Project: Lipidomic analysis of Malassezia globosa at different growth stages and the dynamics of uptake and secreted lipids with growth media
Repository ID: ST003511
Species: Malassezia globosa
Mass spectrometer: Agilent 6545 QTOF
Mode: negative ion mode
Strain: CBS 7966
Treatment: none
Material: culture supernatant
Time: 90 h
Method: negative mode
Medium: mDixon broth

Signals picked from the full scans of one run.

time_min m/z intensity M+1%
7.55 563.507 8.7e3 47
7.55 437.311 4.7e3 26
7.55 423.295 3.9e3 34
7.55 165.041 3.5e3 -
7.55 409.279 2.9e3 41
7.55 451.293 2.8e3 37
7.57 313.079 5.7e3 -
7.57 417.324 2.9e3 -
7.57 119.036 4.9e3 -
7.71 281.250 7.5e3 -
7.72 726.534 5.3e3 56
7.81 745.612 6.9e3 63
7.82 457.300 1.9e4 28
7.82 499.309 8.3e3 39
7.82 498.312 5.7e3 -
7.82 471.298 4.9e3 -
7.82 723.599 3.3e3 53
7.82 473.311 3.1e3 28
7.82 559.237 3.0e3 37
7.82 543.302 2.9e3 -
7.83 456.303 4.6e3 -
7.89 132.868 3.4e3 -
7.90 1034.990 1.7e4 -
7.98 175.004 3.2e3 -
7.98 134.865 3.0e3 -
8.04 765.569 3.3e3 64
8.17 202.019 5.1e3 -
8.30 702.534 2.0e4 42
8.34 174.007 2.9e3 -
8.36 157.015 3.2e3 -
8.44 130.017 5.5e3 -
8.46 130.996 6.0e3 -
8.46 204.018 4.3e3 -
8.47 728.549 1.1e4 52
8.60 203.016 4.1e3 -
8.62 130.000 3.1e3 -
8.67 442.285 2.9e3 -
8.68 165.041 5.3e3 -
8.68 283.265 5.2e4 23
8.68 745.612 3.1e3 48
